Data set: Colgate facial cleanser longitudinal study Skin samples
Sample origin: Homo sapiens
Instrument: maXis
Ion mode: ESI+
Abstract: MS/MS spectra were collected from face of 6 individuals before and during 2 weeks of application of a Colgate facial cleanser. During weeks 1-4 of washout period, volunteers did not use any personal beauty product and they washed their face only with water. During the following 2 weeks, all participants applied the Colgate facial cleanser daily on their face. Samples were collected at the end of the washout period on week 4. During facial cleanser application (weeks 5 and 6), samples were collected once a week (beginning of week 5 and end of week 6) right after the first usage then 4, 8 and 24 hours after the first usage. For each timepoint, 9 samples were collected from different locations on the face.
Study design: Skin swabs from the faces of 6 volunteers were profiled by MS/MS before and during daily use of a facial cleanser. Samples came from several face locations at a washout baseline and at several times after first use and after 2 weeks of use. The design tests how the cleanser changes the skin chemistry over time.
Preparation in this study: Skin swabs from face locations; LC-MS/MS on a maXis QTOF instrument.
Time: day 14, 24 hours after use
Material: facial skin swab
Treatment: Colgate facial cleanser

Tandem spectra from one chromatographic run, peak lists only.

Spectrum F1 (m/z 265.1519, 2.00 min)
         m/e       height
     116.076          777
     121.084          616
     121.102          839
     123.078          382
     129.069          999
     144.055          789
     166.091          802
     167.064          616
     189.107          691
     220.124          530
     220.150          506
     223.090          826
     229.123          752
     236.061          456
     236.945          678
     249.141          358
     259.119          691

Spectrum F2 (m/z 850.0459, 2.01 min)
         m/e       height
     167.120           64
     244.917           58
     249.014           67
     271.101           53
     317.942           50
     319.942           52
     339.933           50
     411.948           90
     440.008           50
     452.918           61
     563.977           98
     660.243           57
     675.980          133
     695.989           58
     808.000          999
     809.000          272
     810.006           93
     850.047          470

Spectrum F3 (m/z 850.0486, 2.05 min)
         m/e       height
     232.928           40
     236.959           64
     248.914           58
     248.936           39
     299.933           49
     301.213           49
     313.074           37
     319.934           50
     432.934           50
     451.958           75
     543.954           53
     561.999           50
     563.977           64
     675.992           53
     808.003          999
     809.002          107
     810.019           77
     850.053          337

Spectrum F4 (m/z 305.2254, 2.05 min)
         m/e       height
     126.974          130
     137.061          143
     177.082           68
     222.877          100
     273.126          125
     277.022           71
     288.177          100
     289.131          107
     305.229          999

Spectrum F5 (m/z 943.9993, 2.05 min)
         m/e       height
     302.127          956
     327.196          507
     367.920          565
     369.120          985
     399.030          710
     499.019          999
     501.145          463
     655.106          825
     656.990          724
     660.236          261
     698.298          348
     705.209          883
     711.117          695
     713.347          507
     756.098          565
     807.254          405
     883.861          261
     902.337          333

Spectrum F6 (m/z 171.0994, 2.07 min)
         m/e       height
      99.917           28
     111.074          112
     171.097          999

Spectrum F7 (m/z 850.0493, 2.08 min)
         m/e       height
     163.036           70
     238.953           82
     245.931           65
     247.935           71
     299.923          141
     319.928           59
     339.951           56
     359.944           55
     408.992           54
     431.956           95
     451.961           69
     502.158           76
     543.956           68
     675.976          179
     676.013           82
     807.994          999
     809.022          162
     850.038          426

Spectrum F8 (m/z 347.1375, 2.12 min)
         m/e       height
     110.032           78
     123.040           82
     135.062          109
     150.061           64
     153.059           71
     169.046          130
     171.147           78
     181.097           95
     185.077          999
     186.081          146
     212.159           68
     214.133           74
     226.146           87
     237.086           68
     270.133           78
     286.169          105
     305.238           64
     330.187          102

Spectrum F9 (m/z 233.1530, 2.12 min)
         m/e       height
     155.100          572
     172.136          463
     174.107          193
     185.078          286
     189.017          229
     199.093          177
     221.089          276
     233.151          999

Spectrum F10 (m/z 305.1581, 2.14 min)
         m/e       height
      95.051           47
     113.092           35
     137.058          118
     138.068           88
     139.071           70
     147.165           25
     152.066           88
     173.126           44
     181.048           26
     185.077           35
     188.064           40
     203.082           35
     227.145           59
     235.130           35
     244.066           44
     285.115          105
     286.115           37
     305.161          999

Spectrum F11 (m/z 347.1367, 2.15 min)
         m/e       height
     154.058           82
     154.993           62
     169.100           62
     181.063           72
     183.069          111
     185.079          999
     186.085          108
     193.065           46
     195.065           62
     200.146           71
     218.033           57
     229.115           74
     246.152           47
     267.160           76
     303.184           48
     311.133           62
     345.097          106
     345.209           67

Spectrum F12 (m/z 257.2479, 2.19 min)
         m/e       height
      93.070          121
      97.065          260
     130.049          149
     139.103          139
     140.974          178
     141.117          270
     180.137          185
     181.087          185
     185.159          174
     193.981          142
     197.112          146
     221.112          124
     223.101          213
     223.133          302
     238.225          117
     239.129          391
     239.166          174
     257.252          999

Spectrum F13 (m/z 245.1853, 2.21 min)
         m/e       height
      86.097          290
      95.051          158
      97.063          191
     132.101          134
     153.092          146
     187.091          101
     217.085          137
     227.166          118
     229.143          151
     245.183          999

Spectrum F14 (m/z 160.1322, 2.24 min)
         m/e       height
      86.095          399
     141.081          295
     141.958          192
     160.129          999

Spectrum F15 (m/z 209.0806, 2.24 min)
         m/e       height
     127.073          118
     137.134          181
     193.072           56
     194.051          166
     209.078          999

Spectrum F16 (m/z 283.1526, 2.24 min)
         m/e       height
      81.069          132
     116.071          112
     121.103          212
     153.054           97
     157.127           99
     161.106          143
     165.093          139
     187.074          132
     187.105          120
     194.050          101
     195.104          124
     195.168          118
     247.252          195
     251.085          107
     265.157          101
     266.263          112
     267.149          103
     283.151          999

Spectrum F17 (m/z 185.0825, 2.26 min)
         m/e       height
      95.085           51
     123.078           85
     125.059          121
     144.990           57
     153.054           85
     154.060           51
     157.122           95
     166.097           71
     167.036           55
     181.127          100
     185.079          999

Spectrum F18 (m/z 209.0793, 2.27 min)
         m/e       height
      97.990          703
     145.030          999
     147.075          518
     166.054          641
     190.082          629
     194.043          468
     194.068          531

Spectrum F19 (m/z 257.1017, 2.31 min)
         m/e       height
      95.086          289
     105.066          331
     129.047          352
     137.062          999
     139.111          342
     165.092          479
     167.136          247
     179.039          226
     183.097          673
     183.137          279
     186.965          326
     215.196          279
     217.126          342
     220.214          331
     223.137          310
     237.218          547
     239.138          352
     255.241          305

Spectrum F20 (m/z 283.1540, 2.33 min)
         m/e       height
     102.057          270
     125.095          252
     195.174          332
     205.084          261
     225.223          248
     236.206          256
     240.124          265
     241.152          296
     243.142          318
     243.231          371
     245.230          243
     246.109          314
     247.246          292
     261.065          256
     265.141          999
     267.158          243
     270.044          287
     281.147          402

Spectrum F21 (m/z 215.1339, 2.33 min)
         m/e       height
     155.102           68
     179.103          119
     190.813           64
     195.180          109
     203.118           90
     215.136          999

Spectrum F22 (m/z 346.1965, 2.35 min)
         m/e       height
      84.046          206
      99.047          248
     119.089          224
     123.041          307
     169.096          248
     176.101          197
     179.072          283
     183.085          209
     187.104          233
     211.076          471
     211.147          209
     215.103          999
     229.116          242
     247.135          336
     267.053          200
     311.125          203
     327.198          315
     346.196          516

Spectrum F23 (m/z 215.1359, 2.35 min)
         m/e       height
      83.088          178
      95.083          172
     111.080          225
     113.029           74
     149.941          151
     179.107          231
     185.068          142
     215.137          999

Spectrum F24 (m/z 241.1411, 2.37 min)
         m/e       height
      95.046           85
     132.106          101
     167.105           70
     167.146           87
     180.152           75
     195.092          109
     197.074          130
     197.128          290
     200.206           89
     201.192           68
     207.143          118
     223.213           97
     224.132          101
     225.121          135
     233.066           89
     239.084          109
     239.138           72
     241.141          999

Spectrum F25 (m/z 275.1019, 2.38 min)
         m/e       height
     137.093          232
     159.081          200
     170.064          314
     175.116          420
     179.105          192
     184.074          469
     199.030          269
     202.095          453
     214.139          249
     215.145          139
     229.094          212
     241.109          253
     241.153          212
     251.081          200
     255.119          249
     259.075          241
     259.103           90
     275.099          999

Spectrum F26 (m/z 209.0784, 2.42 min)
         m/e       height
      87.039           38
     119.082          157
     149.055          173
     150.097           88
     162.006          160
     165.085          141
     167.107          217
     179.030          179
     192.109          154
     209.076          999

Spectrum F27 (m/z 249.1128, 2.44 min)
         m/e       height
     110.071           78
     113.093           88
     115.035           39
     125.085           42
     155.109           40
     156.072           65
     160.082           48
     161.096          101
     163.052           81
     172.055           71
     185.087           65
     207.103           40
     219.104           76
     230.129           66
     231.098           57
     231.119           45
     232.103           50
     249.115          999

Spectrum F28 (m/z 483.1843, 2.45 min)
         m/e       height
      86.097           41
     144.127           29
     181.059           39
     237.105           28
     239.087           34
     245.063           26
     267.057           29
     270.091           36
     270.186           51
     282.146           29
     283.151           34
     297.134           35
     310.194           27
     331.087           41
     384.084           27
     466.253           29
     481.266          312
     483.185          999

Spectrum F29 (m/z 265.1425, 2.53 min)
         m/e       height
      99.051           92
     112.083           92
     135.115           71
     145.065           93
     161.059          176
     181.083           90
     188.083          105
     201.161           69
     204.080          208
     207.070           71
     213.119           90
     219.089           69
     221.081           86
     245.108           83
     248.139          112
     249.110          999
     249.158           83
     265.141          797

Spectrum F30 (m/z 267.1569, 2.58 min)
         m/e       height
      86.097           15
     107.085           15
     123.046           15
     149.094           15
     155.072           17
     159.080           32
     161.133           18
     167.113           30
     187.074           32
     192.117           14
     207.057           18
     222.118           16
     247.255           19
     249.112          510
     250.112           31
     250.143           14
     251.121           23
     267.154          999

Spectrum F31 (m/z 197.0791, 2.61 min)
         m/e       height
     125.062           95
     137.055           48
     166.089           97
     179.110           52
     197.080          999

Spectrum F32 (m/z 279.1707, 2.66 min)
         m/e       height
     120.082          501
     127.041           86
     127.115           46
     145.067           37
     149.018           63
     166.090           38
     172.107           55
     189.050           52
     194.134           51
     199.078           54
     211.073           59
     234.122           70
     255.138           49
     261.094           43
     261.152           60
     262.123           28
     263.124           36
     279.174          999

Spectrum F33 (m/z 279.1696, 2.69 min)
         m/e       height
      86.098          799
     100.074          649
     101.058          739
     116.068          679
     127.112          480
     135.089          520
     146.161          640
     178.111          770
     179.109          710
     189.064          560
     195.961          839
     219.129          250
     230.066          599
     237.096          550
     243.172          290
     253.085          270
     277.107          380
     279.167          999

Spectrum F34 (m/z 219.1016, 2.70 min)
         m/e       height
     105.035           27
     121.100           79
     129.072           97
     159.091          132
     171.080           85
     172.046          122
     172.087          104
     174.070          183
     175.073           47
     186.067           65
     189.100           72
     200.152          107
     201.085          107
     219.105          999

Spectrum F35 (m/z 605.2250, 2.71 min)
         m/e       height
     166.079           29
     167.071           75
     176.111           32
     177.107           44
     211.106           32
     246.087           32
     249.119           48
     250.115           79
     269.128           26
     305.135           24
     323.149           27
     325.115           26
     357.171           29
     365.138           30
     447.121           29
     485.169           27
     498.143           27
     605.219          999

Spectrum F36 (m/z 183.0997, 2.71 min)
         m/e       height
      86.094           91
      96.050          104
      97.968           53
      97.992           96
     159.965           73
     165.051          114
     165.087           16
     166.125           86
     170.056          163
     177.981          173
     183.101          999

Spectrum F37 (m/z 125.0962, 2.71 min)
         m/e       height
      91.056          219
      95.086          133
      98.060          136
     107.088          297
     125.098          999

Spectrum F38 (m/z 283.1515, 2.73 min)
         m/e       height
      85.103          113
      86.059           74
     131.077           99
     167.143           68
     186.155           60
     211.098           92
     218.073           82
     221.037           73
     224.206           64
     225.114          135
     234.132           78
     237.222          104
     243.224           82
     249.126           93
     266.150           74
     267.160          101
     267.202           82
     283.149          999

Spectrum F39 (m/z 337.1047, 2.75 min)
         m/e       height
     110.076           80
     133.090           92
     139.056           85
     156.095          110
     171.005           85
     179.116           73
     186.121           94
     187.079          111
     205.105           73
     249.112          142
     250.118          101
     290.041           74
     295.095           99
     299.132           87
     311.034           74
     317.167          103
     335.198           79
     337.104          999

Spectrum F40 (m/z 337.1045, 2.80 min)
         m/e       height
     189.124           91
     191.003          189
     223.011          108
     229.120          123
     241.078           97
     249.110          121
     251.171          100
     260.104           95
     261.100          220
     265.104          106
     272.175           95
     298.095          127
     299.145          114
     300.170          119
     320.144          104
     335.142          100
     335.160          142
     337.105          999

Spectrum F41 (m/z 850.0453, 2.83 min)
         m/e       height
     167.060           72
     175.984           71
     181.055           75
     213.127           89
     297.123           84
     328.969           67
     399.147           70
     471.950          103
     472.229           67
     563.172           79
     583.955           89
     583.986           66
     635.974           68
     675.949          117
     675.987           94
     695.991           86
     807.996          999
     809.005          207

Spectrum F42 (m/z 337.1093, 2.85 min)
         m/e       height
     113.056          173
     132.096          105
     143.120          183
     159.083          171
     167.070          112
     170.994          110
     171.996          104
     179.107          152
     191.006          119
     231.096          226
     243.135          121
     248.138          133
     249.113          178
     277.137          138
     283.191          141
     314.109          129
     335.179          228
     337.111          999

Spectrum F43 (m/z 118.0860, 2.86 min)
         m/e       height
     117.066           56
     118.086          999

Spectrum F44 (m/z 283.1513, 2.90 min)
         m/e       height
      99.077          522
     125.095          469
     137.075          469
     159.104          500
     163.152          424
     188.107          424
     191.064          409
     193.081          401
     193.155          416
     222.111          469
     241.204          545
     243.233          999
     247.240          454
     248.164          462
     261.239          636
     265.259          878
     279.168          439
     281.181          522

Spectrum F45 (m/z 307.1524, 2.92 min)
         m/e       height
     123.081           83
     163.040           84
     178.165          102
     179.107          110
     179.180           99
     187.074           73
     220.158           91
     233.130          100
     234.195           88
     238.050          115
     242.138           92
     248.034           96
     260.212           78
     281.007           89
     289.120           88
     289.148          205
     290.161           94
     307.149          999

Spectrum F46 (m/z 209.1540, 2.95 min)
         m/e       height
      93.071          159
     111.077          107
     123.077          226
     149.057          142
     151.109          278
     152.111           86
     173.127           93
     190.101           75
     191.069           75
     209.158          999

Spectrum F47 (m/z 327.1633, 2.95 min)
         m/e       height
      83.083          221
     119.081          257
     163.081          437
     165.137          208
     175.073          198
     192.143          216
     194.983          231
     267.160          221
     267.267          249
     289.051          203
     295.137          341
     307.188          379
     309.215          315
     325.156          254
     325.177          285
     325.208          397
     325.264          244
     327.166          999

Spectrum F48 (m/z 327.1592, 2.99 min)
         m/e       height
      95.084          251
      99.043          545
     129.099          259
     137.059          418
     140.116          280
     164.116          213
     215.067          269
     233.111          220
     267.157          578
     285.284          269
     295.126          453
     299.246          266
     301.126          723
     303.296          223
     309.127          283
     309.207          404
     325.198          872
     327.163          999

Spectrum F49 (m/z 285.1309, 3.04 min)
         m/e       height
      95.090          451
     101.059          495
     114.091          729
     169.099          443
     195.082          503
     206.127          646
     209.189          390
     223.133          488
     225.099          428
     227.103          390
     231.130          383
     243.230          541
     251.176          556
     254.097          488
     261.245          999
     265.146          383
     283.119          691
     283.179          653

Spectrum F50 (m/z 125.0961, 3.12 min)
         m/e       height
      97.099          384
     107.083           36
     125.096          999

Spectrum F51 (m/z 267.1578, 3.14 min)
         m/e       height
     113.057           53
     121.098           53
     137.137           49
     161.132           55
     165.131           49
     167.072           69
     171.103           64
     175.144           52
     185.141           54
     191.101          137
     197.124          116
     206.099           57
     209.120          194
     249.116          115
     249.145          270
     251.160          116
     265.025           50
     267.156          999

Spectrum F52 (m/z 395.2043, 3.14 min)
         m/e       height
      91.052          150
     119.044          122
     129.102          169
     133.080          112
     139.052          184
     154.122          272
     197.006          148
     197.053          182
     240.171          122
     244.154          175
     293.128          131
     309.171          167
     337.155          120
     377.201          194
     393.184          340
     393.222          346
     393.303          199
     395.208          999

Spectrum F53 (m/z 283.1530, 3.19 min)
         m/e       height
      85.104          249
     109.099          169
     137.098          169
     152.039          121
     169.158          140
     195.107          169
     208.088          131
     210.072          210
     221.063          225
     225.215          123
     236.042          119
     243.236          140
     247.234          186
     253.084          140
     265.249          186
     267.164          215
     281.212          148
     283.149          999

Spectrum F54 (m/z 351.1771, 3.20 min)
         m/e       height
      96.043           83
     121.038           77
     174.974          102
     191.112          114
     194.124          113
     199.116          111
     201.124           99
     251.129          102
     263.174           99
     288.050           64
     292.184           88
     299.171           74
     316.164          117
     316.239           75
     325.171           97
     331.187           85
     349.194          190
     351.174          999

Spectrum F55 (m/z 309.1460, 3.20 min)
         m/e       height
      99.045           36
     115.091           23
     121.042           27
     143.089           29
     171.056           23
     203.126           26
     227.130           27
     232.099           24
     265.094           27
     267.102           31
     273.122           39
     289.213           27
     291.136          857
     291.186           24
     292.137           93
     307.150          116
     307.185           32
     309.145          999

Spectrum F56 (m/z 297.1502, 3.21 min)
         m/e       height
      99.081          202
     162.137          192
     165.074          268
     177.085          208
     211.071          451
     223.107          463
     224.159          217
     237.090          788
     237.226          290
     239.234          195
     251.150          356
     252.117          268
     255.236          262
     275.259          318
     278.189          230
     279.139          999
     279.232          186
     281.169          192

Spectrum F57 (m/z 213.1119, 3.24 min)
         m/e       height
     110.076          217
     133.066          106
     138.009           56
     143.994          162
     149.094          300
     151.059          106
     163.007          118
     177.126           97
     213.114          999

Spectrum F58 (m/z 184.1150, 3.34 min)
         m/e       height
      97.966          188
      99.080          297
     123.083          188
     133.031          207
     141.963          267
     143.107          349
     161.102          165
     162.104          139
     168.054          248
     170.062           53
     179.114          218
     184.116          999

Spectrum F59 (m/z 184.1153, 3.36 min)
         m/e       height
      85.030          324
      97.962          357
     109.099          253
     116.029          132
     118.940          384
     137.089          214
     137.133          758
     141.965          335
     145.110          412
     156.136          461
     159.975          494
     160.976          231
     161.101          999
     165.090          225
     167.071          362
     179.105          500
     184.115          653

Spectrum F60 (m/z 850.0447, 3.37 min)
         m/e       height
     265.139           44
     325.065           36
     343.189           45
     359.949           48
     367.215           42
     410.980           37
     451.948           64
     461.130           41
     482.171           39
     483.254           46
     510.286           36
     543.960           52
     563.970          111
     583.977           35
     675.967          168
     807.996          999
     809.004          137
     850.039          183

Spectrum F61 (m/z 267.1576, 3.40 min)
         m/e       height
      97.096          183
     123.085          222
     165.089          127
     178.124           96
     187.107          135
     196.130          163
     248.155          127
     249.143          160
     251.189          124
     265.132          225
     267.156          999

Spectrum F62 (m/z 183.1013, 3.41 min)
         m/e       height
      96.085          170
     115.974           97
     137.095          285
     177.976          160
     183.100          999

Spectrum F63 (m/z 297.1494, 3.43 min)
         m/e       height
     155.078          291
     157.105          391
     158.107          368
     167.151          336
     177.094          277
     211.074          977
     225.091          504
     230.086          245
     241.068          391
     249.146          332
     253.133          372
     256.207          409
     257.261          549
     279.137          999
     279.200          241
     280.136          531
     281.102          241
     295.188          391

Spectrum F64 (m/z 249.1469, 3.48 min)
         m/e       height
     137.095           87
     149.052          106
     238.018           64
     245.111           72
     249.144          999

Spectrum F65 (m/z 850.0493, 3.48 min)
         m/e       height
     178.971           72
     209.077           59
     313.123           76
     319.932           73
     342.144           76
     381.129           65
     437.192           84
     456.139           58
     467.252           65
     471.971           77
     583.971           65
     655.979           65
     675.980          132
     676.966           97
     807.996          999
     809.007          287
     847.372           77
     850.050          412

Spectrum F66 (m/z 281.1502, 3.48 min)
         m/e       height
      98.104          398
     116.072          326
     125.094          438
     133.064          999
     141.088          309
     148.071          365
     155.103          460
     161.094          561
     167.084          393
     175.125          286
     191.111          241
     201.122          354
     203.090          376
     245.131          505
     247.139          337
     251.081          230
     263.124          208
     279.089          264

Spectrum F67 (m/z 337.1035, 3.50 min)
         m/e       height
     193.078           69
     200.089          115
     203.146           59
     222.073           64
     226.163           55
     246.156           77
     259.139           55
     265.110           68
     272.111           80
     275.201           80
     279.116           68
     303.156           82
     306.085           75
     321.196           59
     329.317           59
     335.175          163
     335.219           59
     337.099          999

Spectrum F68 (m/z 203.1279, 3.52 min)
         m/e       height
     167.106          623
     185.119          999

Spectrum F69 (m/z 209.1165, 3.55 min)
         m/e       height
      90.972           73
     121.101          119
     133.098           95
     150.131           64
     153.091          103
     173.099           67
     182.087           80
     209.114          999

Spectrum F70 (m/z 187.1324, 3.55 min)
         m/e       height
      88.953          150
      95.087          228
     123.115          117
     162.101           31
     163.115          150
     187.135          999

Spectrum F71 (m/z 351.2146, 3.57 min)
         m/e       height
     123.079           60
     129.104           73
     174.087           98
     191.074           52
     195.141           90
     210.025           55
     215.148           55
     223.130          200
     232.176           55
     252.122           51
     253.137           63
     254.114           62
     293.179           95
     315.157           64
     333.199          107
     334.285           62
     349.199          261
     351.213          999

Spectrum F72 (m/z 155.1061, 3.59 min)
         m/e       height
      93.073          136
      95.082          106
      99.043          161
      99.077          167
     101.061          142
     102.064          178
     109.098          214
     111.080          161
     113.080          161
     137.093          159
     155.103          999

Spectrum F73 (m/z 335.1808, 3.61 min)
         m/e       height
      95.084           42
     106.072          109
     125.097           62
     171.050           58
     180.093           64
     221.104           59
     241.074           45
     245.182           66
     247.163           55
     255.129           60
     274.174           24
     279.157           29
     295.167           46
     301.209           54
     301.234           51
     315.238           62
     333.169           67
     335.182          999

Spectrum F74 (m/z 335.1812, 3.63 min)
         m/e       height
      93.069          139
     101.059          106
     137.062          150
     150.065          140
     151.102           82
     176.065          101
     198.094           91
     222.087           89
     249.150          129
     257.187          118
     272.109           97
     272.877           91
     289.131           97
     315.176           89
     318.221           99
     333.167          161
     333.199          122
     335.184          999
